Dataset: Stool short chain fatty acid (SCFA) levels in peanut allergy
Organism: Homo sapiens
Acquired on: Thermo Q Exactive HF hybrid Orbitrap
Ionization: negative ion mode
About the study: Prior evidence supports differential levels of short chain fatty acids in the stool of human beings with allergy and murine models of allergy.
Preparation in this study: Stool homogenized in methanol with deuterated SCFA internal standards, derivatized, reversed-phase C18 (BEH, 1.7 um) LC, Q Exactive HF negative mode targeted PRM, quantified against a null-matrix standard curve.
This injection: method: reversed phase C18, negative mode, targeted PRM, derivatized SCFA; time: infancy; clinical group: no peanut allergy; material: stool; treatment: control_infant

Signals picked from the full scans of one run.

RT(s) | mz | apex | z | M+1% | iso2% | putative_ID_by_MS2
415 | 276.099 | 9.4e5 | - | - | - |
415 | 238.931 | 1.8e5 | - | - | - |
415 | 426.013 | 1.0e5 | - | - | - |
415 | 358.026 | 8.3e4 | 1 | 11 | - |
415 | 347.997 | 3.3e4 | - | - | - |
415 | 356.073 | 5.3e4 | - | - | - |
415 | 250.071 | 4.2e4 | - | - | - |
415 | 205.935 | 4.0e4 | - | - | - |
415 | 208.126 | 3.8e4 | - | - | - |
415 | 303.135 | 3.7e4 | - | - | - |
415 | 310.068 | 2.4e4 | - | - | - |
415 | 248.074 | 1.0e5 | - | - | - |
415 | 311.071 | 4.1e4 | - | - | - |
415 | 315.029 | 3.3e4 | - | - | - |
415 | 229.107 | 7.1e4 | - | - | - |
415 | 244.985 | 2.5e4 | - | - | - |
416 | 172.940 | 5.2e4 | - | - | - |
416 | 228.095 | 3.9e4 | - | - | - |
416 | 422.184 | 4.9e4 | - | - | - |
416 | 458.160 | 4.4e4 | - | - | - |
416 | 297.080 | 4.5e4 | - | - | - |
417 | 244.049 | 1.1e6 | 1 | 10 | 33 |
417 | 209.069 | 1.4e5 | 1 | 9 | - |
417 | 276.060 | 4.6e4 | - | - | - |
417 | 306.049 | 3.2e4 | - | - | - |
417 | 208.072 | 1.1e7 | 1 | 10 | 1 |
417 | 322.065 | 3.9e4 | - | - | - |
417 | 271.068 | 3.6e5 | 1 | 11 | - |
417 | 254.078 | 5.9e4 | - | - | - |
417 | 306.961 | 3.3e4 | - | - | - |
417 | 164.956 | 2.7e5 | - | - | - |
417 | 241.053 | 1.3e5 | - | - | - |
417 | 420.982 | 3.3e4 | - | - | - |
418 | 304.963 | 4.6e4 | 1 | 12 | - |
419 | 191.945 | 1.2e5 | - | - | - |
420 | 316.093 | 1.6e5 | 1 | 15 | - |
425 | 207.836 | 5.7e4 | - | - | - |
425 | 362.099 | 2.9e4 | - | - | - |
425 | 319.079 | 2.5e4 | - | - | - |
426 | 205.839 | 5.9e4 | - | - | - |
429 | 227.092 | 2.8e5 | - | - | - |
439 | 234.051 | 8.9e4 | 1 | 12 | - |
439 | 266.078 | 2.6e5 | 1 | 12 | - |
439 | 343.121 | 5.0e4 | - | - | - |
439 | 302.054 | 2.7e4 | - | - | - |
439 | 329.073 | 5.3e4 | 1 | 14 | - |
440 | 329.142 | 9.9e4 | 1 | 18 | - |
440 | 260.044 | 9.0e4 | 1 | 10 | - |
440 | 306.049 | 5.3e4 | - | - | - |
441 | 420.213 | 2.9e4 | 1 | 21 | - |
443 | 296.144 | 1.1e5 | 1 | 14 | - |
443 | 359.139 | 3.6e4 | - | - | - |
444 | 299.095 | 4.5e4 | - | - | - |
445 | 272.034 | 4.2e5 | 1 | 10 | 5 |
448 | 321.191 | 4.8e4 | - | - | - |
448 | 210.051 | 4.1e4 | - | - | - |
448 | 325.097 | 2.8e4 | - | - | - |
452 | 286.083 | 4.5e5 | 1 | 15 | - |
452 | 349.078 | 6.2e4 | 1 | 18 | - |
452 | 354.070 | 3.8e4 | 1 | 19 | - |
452 | 322.059 | 3.8e4 | 1 | 21 | 29 |
465 | 220.072 | 5.8e4 | 1 | 13 | - |
468 | 265.925 | 1.6e5 | 1 | 7 | 14 |
469 | 284.071 | 7.9e4 | 1 | 14 | - |
469 | 341.142 | 3.5e4 | - | - | - |
470 | 252.098 | 2.5e5 | 1 | 11 | - |
470 | 315.094 | 3.2e4 | - | - | - |
470 | 329.106 | 2.3e4 | - | - | - |
472 | 327.127 | 6.5e4 | - | - | - |
474 | 163.896 | 3.4e4 | - | - | - |
474 | 201.112 | 1.5e5 | 1 | 13 | - |
476 | 223.094 | 3.3e4 | - | - | - |
477 | 277.046 | 2.4e5 | 1 | 13 | - |
477 | 206.006 | 2.6e4 | - | - | - |
477 | 173.995 | 7.2e4 | - | - | - |
477 | 175.992 | 2.8e4 | - | - | - |
479 | 299.095 | 2.6e4 | - | - | - |
481 | 343.158 | 1.1e5 | - | - | - |
482 | 300.098 | 4.4e4 | - | - | - |
482 | 224.100 | 7.5e4 | - | - | - |
482 | 313.111 | 9.5e4 | 1 | 18 | - |
482 | 228.125 | 3.7e4 | - | - | - |
483 | 339.099 | 1.2e5 | - | - | - |
483 | 323.995 | 6.4e4 | - | - | - |
483 | 294.097 | 3.5e4 | - | - | - |
483 | 289.099 | 2.8e4 | - | - | - |
483 | 271.112 | 3.4e5 | 1 | 14 | - |
483 | 487.198 | 2.7e5 | 1 | 20 | 29 |
483 | 323.083 | 1.2e5 | 1 | 14 | - |
483 | 321.997 | 9.6e4 | - | - | - |
484 | 225.106 | 6.2e7 | 1 | 10 | - |
484 | 261.083 | 6.6e6 | 1 | 11 | 32 |
484 | 288.102 | 1.3e6 | 1 | 10 | - |
484 | 226.104 | 6.0e5 | 1 | 10 | 6 |
484 | 451.221 | 3.1e5 | 1 | 25 | - |
484 | 293.094 | 2.7e5 | - | - | - |
484 | 438.016 | 1.6e5 | - | - | - |
484 | 262.081 | 7.7e4 | - | - | - |
484 | 360.000 | 6.4e4 | - | - | - |
484 | 327.032 | 5.0e4 | - | - | - |
484 | 315.138 | 4.7e4 | - | - | - |
484 | 355.170 | 4.4e4 | - | - | - |
484 | 343.042 | 3.7e4 | - | - | - |
484 | 317.003 | 3.1e4 | - | - | - |
484 | 305.033 | 2.4e4 | - | - | - |
484 | 196.946 | 2.4e4 | - | - | - |
484 | 224.100 | 2.3e5 | - | - | - |
484 | 370.029 | 1.2e5 | 1 | 12 | - |
484 | 323.074 | 4.6e4 | - | - | - |
484 | 344.161 | 2.4e4 | - | - | - |
484 | 349.971 | 4.6e4 | - | - | - |
484 | 351.968 | 3.2e4 | - | - | - |
484 | 260.077 | 3.1e4 | - | - | - |
484 | 340.103 | 2.6e4 | - | - | - |
485 | 222.088 | 5.7e5 | - | - | - |
485 | 258.064 | 6.7e4 | - | - | - |
485 | 260.062 | 2.3e4 | - | - | - |
486 | 178.977 | 1.1e5 | - | - | - |
486 | 311.095 | 7.6e4 | 1 | 19 | - |
487 | 170.943 | 1.3e5 | - | - | - |
488 | 163.896 | 2.7e4 | - | - | - |
488 | 229.131 | 1.2e5 | 1 | 12 | - |
489 | 254.060 | 1.2e5 | 1 | 13 | - |
490 | 294.097 | 3.7e4 | - | - | - |
490 | 227.110 | 2.3e5 | - | - | - |
490 | 339.099 | 1.2e5 | - | - | - |
490 | 427.987 | 2.4e4 | - | - | - |
490 | 288.102 | 1.3e6 | 1 | 11 | 1 |
490 | 360.000 | 4.8e4 | - | - | - |
490 | 323.074 | 3.8e4 | - | - | - |
490 | 261.083 | 5.5e6 | 1 | 10 | 31 |
490 | 226.104 | 4.8e5 | 1 | 11 | 9 |
490 | 487.198 | 1.8e5 | 1 | 26 | 35 |
490 | 370.029 | 1.1e5 | 1 | 13 | - |
490 | 262.081 | 5.7e4 | - | - | - |
490 | 172.940 | 5.1e4 | - | - | - |
490 | 349.971 | 4.6e4 | - | - | - |
490 | 343.042 | 3.2e4 | - | - | - |
490 | 152.045 | 2.4e4 | - | - | - |
491 | 225.106 | 4.9e7 | 1 | 10 | - |
491 | 271.112 | 3.6e5 | 1 | 14 | - |
491 | 198.935 | 2.5e5 | - | - | - |
491 | 323.083 | 1.2e5 | 1 | 12 | - |
491 | 327.032 | 6.3e4 | - | - | - |
491 | 315.138 | 4.5e4 | - | - | - |
491 | 293.094 | 2.7e5 | - | - | - |
491 | 451.221 | 2.6e5 | 1 | 20 | - |
491 | 438.016 | 1.5e5 | 1 | 15 | - |
491 | 178.977 | 1.0e5 | - | - | - |
491 | 355.170 | 3.9e4 | - | - | - |
491 | 351.968 | 2.5e4 | - | - | - |
491 | 224.100 | 1.4e5 | - | - | - |
491 | 206.972 | 1.1e5 | - | - | - |
492 | 448.202 | 9.8e4 | 1 | 28 | - |
492 | 403.100 | 4.7e4 | - | - | - |
492 | 222.088 | 1.2e7 | 1 | 11 | 1 | C10H12N3O3-
492 | 258.064 | 1.3e6 | 1 | 10 | 31 | C10H13ClN3O3-
492 | 223.085 | 1.3e5 | - | - | - |
492 | 268.093 | 9.3e4 | - | - | - |
492 | 484.179 | 7.4e4 | 1 | 24 | 38 |
492 | 434.997 | 4.4e4 | - | - | - |
492 | 336.081 | 3.7e4 | - | - | - |
492 | 367.010 | 2.9e4 | - | - | - |
493 | 290.075 | 6.2e4 | - | - | - |
493 | 285.083 | 3.5e5 | 1 | 11 | - |
493 | 320.065 | 2.4e4 | - | - | - |
493 | 320.976 | 2.4e4 | - | - | - |
493 | 318.978 | 3.1e4 | - | - | - |
494 | 181.975 | 3.7e4 | - | - | - |
494 | 458.142 | 1.6e5 | 1 | 21 | - |
494 | 222.148 | 3.6e4 | - | - | - |
495 | 213.103 | 3.7e4 | - | - | - |
497 | 205.839 | 5.0e4 | - | - | - |
497 | 255.069 | 3.3e5 | 1 | 14 | - |
497 | 313.111 | 5.1e4 | - | - | - |
497 | 323.056 | 4.2e4 | - | - | - |
497 | 163.896 | 3.8e4 | - | - | - |
497 | 173.925 | 3.5e4 | - | - | - |
497 | 228.160 | 3.4e4 | - | - | - |
497 | 215.009 | 2.6e4 | - | - | - |
497 | 297.116 | 2.6e4 | - | - | - |
498 | 325.094 | 2.6e4 | 1 | 18 | - |
500 | 463.121 | 5.5e4 | 1 | 23 | - |
501 | 357.137 | 1.1e5 | 1 | 20 | - |
503 | 316.197 | 5.7e4 | 1 | 16 | - |
506 | 411.145 | 3.8e4 | 1 | 15 | - |
506 | 417.116 | 2.6e4 | - | - | - |
506 | 349.937 | 2.4e4 | - | - | - |
506 | 343.158 | 2.8e5 | 1 | 18 | 6 |
508 | 306.073 | 2.9e4 | - | - | - |
508 | 300.098 | 1.6e5 | 1 | 18 | - |
508 | 346.104 | 1.1e5 | 1 | 19 | - |
508 | 336.075 | 5.4e4 | 1 | 16 | 31 |
509 | 363.094 | 9.9e4 | 1 | 15 | - |
515 | 207.836 | 4.9e4 | - | - | - |
516 | 463.121 | 3.8e4 | - | - | - |
517 | 222.051 | 5.7e4 | 1 | 10 | - |
519 | 379.233 | 9.4e4 | 1 | 25 | - |
519 | 257.102 | 4.1e4 | - | - | - |
519 | 387.105 | 5.5e5 | 1 | 17 | 2 |
